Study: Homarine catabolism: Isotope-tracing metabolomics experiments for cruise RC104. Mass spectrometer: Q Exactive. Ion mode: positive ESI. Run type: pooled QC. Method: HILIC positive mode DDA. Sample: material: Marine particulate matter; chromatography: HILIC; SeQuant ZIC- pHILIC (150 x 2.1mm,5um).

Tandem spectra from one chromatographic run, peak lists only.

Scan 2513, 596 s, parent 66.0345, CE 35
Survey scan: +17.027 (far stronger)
66.0346 100
50.5589 3
53.7583 3
52.4396 3
50.9049 2
60.3181 2

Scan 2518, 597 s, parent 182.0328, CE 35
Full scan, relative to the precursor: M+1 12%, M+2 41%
136.0011 100
117.9907 65
159.0170 20
136.0757 13
141.0065 10
165.0547 7
58.9542 7
99.9803 6
154.0103 5

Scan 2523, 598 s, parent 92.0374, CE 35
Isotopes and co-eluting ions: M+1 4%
52.0189 100
92.0374 16
65.0267 15
80.0690 11
69.9030 10
79.9201 9
65.9096 9
53.0141 9

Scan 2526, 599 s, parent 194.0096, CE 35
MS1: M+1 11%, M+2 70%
135.0441 100
72.0815 78
123.0112 31
148.0394 30
58.0659 20
71.0735 7
147.0803 6
107.0495 5

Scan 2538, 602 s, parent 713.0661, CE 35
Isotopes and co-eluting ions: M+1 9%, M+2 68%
179.0406 100
177.0434 98
285.0466 88
340.0472 85
338.0502 84
287.0438 67
88.0641 57
283.0496 40
181.0375 24
71.0377 24

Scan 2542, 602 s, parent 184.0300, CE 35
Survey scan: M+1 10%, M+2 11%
137.9982 100
119.9879 54
161.0142 24
143.0037 13
60.9512 4

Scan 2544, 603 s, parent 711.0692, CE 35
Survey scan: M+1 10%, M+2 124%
177.0434 100
338.0499 97
285.0465 81
179.0404 73
283.0494 54
336.0530 53
88.0641 52
340.0471 25
71.0378 16
287.0442 16

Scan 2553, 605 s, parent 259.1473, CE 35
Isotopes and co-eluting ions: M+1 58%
236.0166 100
213.0008 76
254.0275 72
194.9907 59
212.9532 52
218.8601 44
174.9855 43
179.9910 36
198.0011 34
156.9747 27

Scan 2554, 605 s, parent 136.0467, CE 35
74.0324 100
73.0291 93
63.0270 90
64.0304 58
64.0264 20

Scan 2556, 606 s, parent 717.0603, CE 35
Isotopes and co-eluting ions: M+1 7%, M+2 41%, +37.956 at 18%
179.0405 100
340.0473 85
287.0439 77
181.0376 65
342.0439 63
285.0471 49
88.0642 44
289.0410 41
177.0434 37
90.0611 27

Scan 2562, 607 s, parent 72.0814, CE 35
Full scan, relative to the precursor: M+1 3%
72.0815 100
55.0550 15
57.0581 5

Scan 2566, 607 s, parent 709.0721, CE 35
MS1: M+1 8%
177.0435 100
283.0496 91
336.0530 80
338.0500 62
285.0467 53
88.0641 37
179.0406 27
71.0378 18
230.0462 6
338.0282 5

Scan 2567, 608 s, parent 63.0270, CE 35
63.0270 100
61.0114 26
59.9672 1

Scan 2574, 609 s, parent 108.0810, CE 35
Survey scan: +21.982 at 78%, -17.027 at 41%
108.0811 100
65.0113 1

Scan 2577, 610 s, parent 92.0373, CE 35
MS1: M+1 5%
52.0190 100
65.0267 26
92.0374 13
72.8831 12
76.9087 9
76.0854 9
86.0249 8

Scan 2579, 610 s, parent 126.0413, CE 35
102.0224 100
121.0359 89
120.0327 88
101.0256 83
103.0256 67
121.0151 62
119.0361 58
85.0514 53
119.0930 40
66.9012 37

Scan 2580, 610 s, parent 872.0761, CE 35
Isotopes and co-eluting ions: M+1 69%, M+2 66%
338.0500 100
177.0439 73
285.0469 70
340.0465 62
179.0408 48
552.0620 47
756.9421 43
391.0550 43
681.7999 41
444.0514 41

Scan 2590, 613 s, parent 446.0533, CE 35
179.0403 100
177.0433 82
257.1934 63
231.1414 57
315.8811 55
64.0799 53
115.1304 53
132.9900 52
138.9051 52
123.9283 49

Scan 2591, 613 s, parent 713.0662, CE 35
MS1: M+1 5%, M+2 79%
179.0405 100
177.0434 95
338.0499 85
285.0468 85
340.0471 69
287.0436 49
88.0641 49
283.0495 31
336.0533 21
181.0376 18

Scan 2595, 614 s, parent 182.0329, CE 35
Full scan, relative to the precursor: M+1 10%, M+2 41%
136.0010 100
117.9906 69
159.0170 21
136.0756 13
141.0063 12
99.9803 8
58.9541 7
165.0546 6

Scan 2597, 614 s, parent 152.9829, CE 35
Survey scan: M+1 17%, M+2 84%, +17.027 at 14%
130.0167 100
59.0736 94
107.0857 92
140.1090 86
59.0692 86
81.0705 82
118.9377 82

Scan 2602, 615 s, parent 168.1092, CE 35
145.0277 100
102.0222 85
120.0326 61
163.0382 33
122.0118 32
140.0224 14
84.0119 9
143.0484 8
151.0825 8
125.0381 7

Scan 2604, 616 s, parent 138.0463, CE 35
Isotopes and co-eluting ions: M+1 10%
138.0464 100
74.0324 64
65.0228 60
73.0291 42
66.0262 38
63.0270 7
92.0427 4
64.0303 4
76.0367 3
76.0390 3

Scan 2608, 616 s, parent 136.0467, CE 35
74.0324 100
73.0291 88
63.0270 87
64.0304 57
64.0264 20

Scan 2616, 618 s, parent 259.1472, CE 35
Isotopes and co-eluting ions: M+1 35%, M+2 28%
254.0270 100
236.0171 92
212.9594 91
226.8791 85
189.9424 77
174.9858 58
213.0012 57
119.9193 55
124.8987 54
194.9899 50

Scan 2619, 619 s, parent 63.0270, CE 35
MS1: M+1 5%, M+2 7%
63.0270 100
61.0114 27
59.9672 2

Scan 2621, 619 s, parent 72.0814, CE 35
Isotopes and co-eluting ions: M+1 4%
72.0815 100
55.0550 14
57.0581 5
56.0503 1

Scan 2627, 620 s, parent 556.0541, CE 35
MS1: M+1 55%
179.0406 100
181.0375 100
342.0429 71
299.8051 61
212.7499 59
141.0698 58
186.1332 58
164.0091 57
369.9750 56
54.0542 51

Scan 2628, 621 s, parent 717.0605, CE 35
340.0471 100
179.0405 98
287.0436 88
342.0440 79
181.0375 65
285.0467 58
289.0406 50
88.0642 46
338.0498 37
177.0433 37

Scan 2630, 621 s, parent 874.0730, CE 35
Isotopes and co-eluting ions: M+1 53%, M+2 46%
340.0473 100
338.0503 85
177.0435 70
285.0470 65
179.0406 51
342.0445 46
336.0515 33
287.0436 30
715.2616 27
301.9734 24

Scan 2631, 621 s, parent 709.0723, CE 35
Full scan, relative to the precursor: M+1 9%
177.0436 100
336.0531 68
283.0500 67
338.0502 58
285.0467 45
88.0642 39
179.0407 28
71.0378 13
230.0470 7
105.0907 4

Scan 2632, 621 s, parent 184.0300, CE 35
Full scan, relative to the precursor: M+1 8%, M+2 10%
137.9983 100
119.9879 55
161.0143 23
143.0038 12
60.9513 5

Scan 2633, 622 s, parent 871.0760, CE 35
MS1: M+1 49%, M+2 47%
338.0505 100
179.0406 65
283.0492 52
177.0431 48
285.0467 44
643.3185 36
72.8973 35
493.8228 35
391.0541 34
586.4902 33

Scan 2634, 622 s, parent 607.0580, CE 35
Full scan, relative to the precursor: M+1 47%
179.0406 100
285.0469 69
177.0436 59
340.0470 57
338.0492 51
287.0440 47
88.0642 40
181.0378 28
283.0502 22
71.0378 18

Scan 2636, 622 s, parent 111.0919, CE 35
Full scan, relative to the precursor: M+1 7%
111.0919 100
70.0658 16

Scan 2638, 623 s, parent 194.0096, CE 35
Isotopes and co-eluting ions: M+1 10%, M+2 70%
72.0815 100
135.0441 85
123.0112 35
58.0658 20
71.0735 14
132.0737 7
147.0800 7
151.8394 7
148.0392 7
123.0366 6

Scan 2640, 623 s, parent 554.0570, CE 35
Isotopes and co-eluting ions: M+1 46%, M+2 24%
179.0406 100
340.0470 47
285.0466 38
338.0502 30
88.0641 29
181.0375 28
287.0443 28
90.0613 22
177.0435 22
240.9155 18

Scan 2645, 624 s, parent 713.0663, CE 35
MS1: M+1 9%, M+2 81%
179.0404 100
285.0466 87
338.0499 85
177.0434 84
340.0471 66
287.0439 49
88.0641 48
283.0497 29
336.0533 24
181.0375 22

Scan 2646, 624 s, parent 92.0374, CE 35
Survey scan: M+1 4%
52.0190 100
65.0267 17
79.2988 12
51.4576 10
67.5747 10
68.2553 10
62.3569 9
52.3150 9
52.6412 9
53.5974 9

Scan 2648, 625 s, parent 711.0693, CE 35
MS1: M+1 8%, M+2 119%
177.0434 100
338.0498 78
179.0404 72
285.0466 67
283.0498 51
88.0641 41
336.0528 40
340.0467 33
287.0440 20
71.0377 14

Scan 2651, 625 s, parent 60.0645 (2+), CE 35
60.0645 100
60.0452 49
60.0582 33

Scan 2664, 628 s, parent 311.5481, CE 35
179.0407 100
226.8941 69
88.0640 64
306.8883 55
89.1253 48
153.9239 47
165.8068 46
53.9788 45

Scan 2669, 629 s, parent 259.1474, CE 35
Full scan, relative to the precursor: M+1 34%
165.1385 100
66.9030 98
201.2388 95
67.0191 95
98.0839 92
68.9625 89
163.9044 87

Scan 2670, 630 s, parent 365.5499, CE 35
214.0893 100
62.0686 94
55.9440 88
245.7810 87
62.0077 83
73.0639 80
179.1623 79

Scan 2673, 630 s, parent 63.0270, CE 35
63.0270 100
61.0114 29
59.9672 2

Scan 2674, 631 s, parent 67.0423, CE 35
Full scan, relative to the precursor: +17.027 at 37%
67.0424 100
58.9867 69
52.6757 60

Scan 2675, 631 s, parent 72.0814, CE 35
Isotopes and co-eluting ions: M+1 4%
72.0814 100
55.0550 14
57.0581 6

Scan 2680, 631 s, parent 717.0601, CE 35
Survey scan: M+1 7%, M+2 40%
179.0405 100
340.0471 75
287.0438 67
342.0442 63
181.0375 58
285.0466 52
177.0435 41
88.0641 36
289.0409 33
338.0500 29

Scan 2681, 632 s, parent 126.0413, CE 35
102.0223 100
121.0153 95
103.0258 86
101.0255 80
121.0361 77
119.0362 70
85.0514 63
85.0766 52
120.0331 50
75.9780 42

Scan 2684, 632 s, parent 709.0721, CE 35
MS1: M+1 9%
177.0434 100
283.0494 70
336.0527 62
338.0498 49
285.0465 40
88.0641 33
179.0404 30
71.0377 17
230.0462 7
391.0523 4

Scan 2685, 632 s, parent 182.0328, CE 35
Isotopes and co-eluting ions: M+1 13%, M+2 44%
136.0010 100
117.9906 65
159.0170 19
141.0064 11
58.9541 7
99.9802 6

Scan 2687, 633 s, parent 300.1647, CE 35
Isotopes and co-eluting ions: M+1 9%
89.0602 100
232.7817 67
145.9707 67
52.9640 63

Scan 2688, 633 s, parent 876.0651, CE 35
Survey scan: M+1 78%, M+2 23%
340.0468 100
338.0503 83
179.0405 79
287.0433 76
285.0462 74
177.0436 62
342.0436 51
181.0374 37
393.0501 37
446.0533 31

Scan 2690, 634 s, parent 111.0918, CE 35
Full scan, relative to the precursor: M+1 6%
111.0920 100
70.0658 16

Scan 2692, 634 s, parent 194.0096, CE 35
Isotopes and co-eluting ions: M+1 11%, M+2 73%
135.0441 100
72.0815 94
123.0111 38
58.0659 22
147.0801 14
75.9454 10
67.0198 10
71.0735 10
103.0398 9
163.9390 9

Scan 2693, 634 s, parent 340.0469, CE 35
179.0404 100
177.0433 35
181.0375 35
88.0643 29
244.1351 28
90.0612 26
322.1130 22
71.0377 17
73.0349 12
58.0659 10

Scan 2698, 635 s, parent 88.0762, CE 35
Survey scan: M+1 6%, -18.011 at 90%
70.0659 100
88.0763 90
71.0498 8
71.0692 6

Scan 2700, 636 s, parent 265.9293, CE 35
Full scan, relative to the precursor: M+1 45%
60.0815 100
230.9365 100
211.9195 76
130.0025 66
103.0909 66
84.8817 65

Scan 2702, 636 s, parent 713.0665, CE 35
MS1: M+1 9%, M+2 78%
179.0405 100
285.0467 90
338.0501 87
177.0435 83
340.0472 70
88.0642 46
287.0439 43
283.0499 34
336.0534 27
181.0374 21

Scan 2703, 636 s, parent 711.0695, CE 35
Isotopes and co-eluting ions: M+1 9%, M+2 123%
177.0434 100
338.0499 84
285.0467 72
179.0404 55
336.0529 42
283.0496 41
88.0641 36
340.0469 30
287.0435 18
71.0377 16

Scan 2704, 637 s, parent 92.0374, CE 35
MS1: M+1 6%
52.0189 100
65.0268 18
92.0373 13
72.9768 9
86.9363 8
51.0371 8

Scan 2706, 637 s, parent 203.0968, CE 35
157.0914 100
203.0968 99
180.0270 7
128.0651 5
198.0378 4

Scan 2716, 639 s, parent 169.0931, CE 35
124.0064 100
104.0742 23
122.0847 14
74.9315 10
151.0824 9
169.0927 9
105.9960 9
151.9786 9

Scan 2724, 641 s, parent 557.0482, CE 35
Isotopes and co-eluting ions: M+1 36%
276.1168 100
220.0619 91
114.8838 88
50.0419 86
377.9653 86
112.1081 82
314.8562 81

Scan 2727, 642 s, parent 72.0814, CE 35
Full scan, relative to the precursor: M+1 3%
72.0815 100
55.0550 15
57.0581 6

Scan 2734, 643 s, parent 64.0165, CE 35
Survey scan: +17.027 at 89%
54.4963 100

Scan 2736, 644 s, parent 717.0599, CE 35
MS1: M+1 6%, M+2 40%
179.0405 100
340.0468 69
287.0437 68
342.0442 65
181.0374 55
285.0466 47
177.0434 43
88.0641 35
289.0410 31
338.0499 29

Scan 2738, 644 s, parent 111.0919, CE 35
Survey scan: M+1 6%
111.0919 100
70.0658 15

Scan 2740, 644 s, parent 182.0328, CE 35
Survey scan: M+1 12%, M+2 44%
136.0011 100
117.9907 67
159.0170 24
141.0064 11
99.9803 9
58.9542 7

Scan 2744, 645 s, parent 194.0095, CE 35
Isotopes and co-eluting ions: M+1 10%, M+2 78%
72.0815 100
135.0440 71
123.0114 35
58.0659 17
57.9450 10
149.1853 9
79.9881 9
129.8436 9
104.0649 9
64.9051 8

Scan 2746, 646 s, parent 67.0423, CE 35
55.5265 100
54.5416 92
54.8193 92

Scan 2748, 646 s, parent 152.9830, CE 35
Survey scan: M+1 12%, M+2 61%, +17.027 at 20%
107.0860 100
136.0008 90
78.0700 64
109.0839 60
73.1045 59

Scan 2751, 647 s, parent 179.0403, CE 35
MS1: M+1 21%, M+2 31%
117.0551 100
115.0118 54
133.0222 34
100.1299 19
123.8297 18
143.0375 18
71.0137 16
57.9823 15

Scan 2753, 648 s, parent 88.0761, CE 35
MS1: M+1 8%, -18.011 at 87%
88.0762 100
70.0658 95
71.0499 9
71.0691 5

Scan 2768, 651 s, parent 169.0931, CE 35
104.0742 100
122.0845 65
124.0064 46
169.0931 45
151.0826 40

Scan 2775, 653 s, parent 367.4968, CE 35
219.2194 100
214.0891 32
82.9221 30
195.9830 28
75.9061 24
336.9957 23
60.9794 23
167.0009 23
142.9892 22
151.8192 21

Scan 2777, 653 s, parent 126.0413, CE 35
101.0256 100
102.0224 79
121.0153 74
121.0361 64
120.0326 58
103.0256 56
85.0514 54
119.0361 47
109.0762 44
76.0641 38

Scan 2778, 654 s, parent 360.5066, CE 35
238.1053 100
158.1392 95
199.9185 95
140.9188 91
141.9244 89
159.0201 87
324.3000 86
98.9743 85

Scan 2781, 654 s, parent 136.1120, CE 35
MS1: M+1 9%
136.1121 100
121.0887 2

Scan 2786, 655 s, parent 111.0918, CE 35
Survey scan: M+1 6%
111.0919 100
70.0658 16

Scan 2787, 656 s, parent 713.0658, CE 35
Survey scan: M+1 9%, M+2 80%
179.0405 100
338.0500 99
285.0468 91
177.0435 84
340.0471 77
287.0436 46
88.0642 44
283.0499 36
336.0528 28
181.0377 24

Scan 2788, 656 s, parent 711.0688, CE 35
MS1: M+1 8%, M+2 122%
177.0435 100
338.0500 86
285.0468 80
179.0405 66
283.0498 57
336.0531 44
88.0641 40
340.0472 33
287.0436 18
71.0378 16

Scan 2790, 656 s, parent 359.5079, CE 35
126.0464 100
276.1603 95
226.9044 94
330.1248 93
322.2549 90
291.0952 89
95.0042 87
218.0984 85
81.0701 85
212.0564 77

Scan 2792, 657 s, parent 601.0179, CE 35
177.0440 100
336.0531 88
283.0495 50
88.0641 31
127.1401 29
498.5383 25
538.8052 25
114.9771 25
215.8426 23
203.9939 23

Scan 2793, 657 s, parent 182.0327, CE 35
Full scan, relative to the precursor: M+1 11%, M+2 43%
136.0010 100
117.9906 73
159.0170 20
141.0064 12
99.9803 9
58.9541 7

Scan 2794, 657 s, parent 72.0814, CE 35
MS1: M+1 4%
72.0814 100
55.0550 16
57.0581 6

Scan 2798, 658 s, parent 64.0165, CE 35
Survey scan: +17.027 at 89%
56.0105 100
58.0679 81
52.6230 80

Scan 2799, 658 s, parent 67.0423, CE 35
56.1879 100
65.1237 99
56.8812 91
60.6723 90
61.7439 87

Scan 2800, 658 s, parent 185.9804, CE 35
139.9956 100
121.9852 45
163.0118 25
145.0012 12
62.9487 6
163.0192 5

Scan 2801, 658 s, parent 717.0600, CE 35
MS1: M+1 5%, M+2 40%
179.0405 100
340.0470 74
287.0437 63
342.0439 61
181.0376 54
285.0468 48
177.0435 40
289.0409 35
88.0641 35
338.0495 26

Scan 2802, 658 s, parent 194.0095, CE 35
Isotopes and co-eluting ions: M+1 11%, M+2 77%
135.0441 100
72.0815 78
123.0113 49
58.0660 26
70.0762 11

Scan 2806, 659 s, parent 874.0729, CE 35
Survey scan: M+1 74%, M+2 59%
338.0497 100
340.0473 64
177.0434 63
285.0466 60
179.0403 52
283.0501 38
287.0438 37
393.0503 29
181.0377 24
342.0461 23

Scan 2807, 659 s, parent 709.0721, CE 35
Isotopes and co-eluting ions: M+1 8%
177.0434 100
336.0529 67
283.0496 66
338.0499 56
285.0467 45
88.0641 42
179.0405 31
71.0377 13
230.0469 7
90.0611 4

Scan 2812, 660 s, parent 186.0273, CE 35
139.9956 100
121.9852 53
163.0115 25
145.0011 13
62.9487 6
186.0277 4
138.9989 4
137.9987 4

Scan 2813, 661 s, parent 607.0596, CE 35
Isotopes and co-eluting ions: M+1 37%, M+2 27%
179.0404 100
340.0471 70
177.0435 68
285.0468 65
338.0502 58
287.0435 48
88.0641 40
71.0376 32
181.0373 28
342.0443 23

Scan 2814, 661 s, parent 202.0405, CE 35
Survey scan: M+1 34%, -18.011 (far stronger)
156.0087 100
78.9244 55
155.9715 47
173.9737 43
137.9980 42
196.9896 38
179.0246 32
178.9789 31
155.9628 28
161.0146 19

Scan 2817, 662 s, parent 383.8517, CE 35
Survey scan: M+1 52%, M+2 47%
217.3685 100
60.7697 21
291.4433 17
59.4126 17
201.3417 17
153.2909 16
66.8320 16
105.1761 16
123.6570 16
288.4051 16

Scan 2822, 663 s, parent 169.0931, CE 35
104.0742 100
122.0846 66
169.0932 44
151.0827 36
124.0064 32

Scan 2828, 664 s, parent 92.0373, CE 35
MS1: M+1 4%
52.0190 100
65.0267 19
66.0220 11
92.0374 10
74.9052 9
62.0807 7
64.9169 7

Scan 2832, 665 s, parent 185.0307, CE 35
138.9986 100
137.9981 57
120.9882 55
119.9877 35
162.0150 25
144.0041 17
161.0143 13
95.0496 11
61.9519 8
60.9512 6
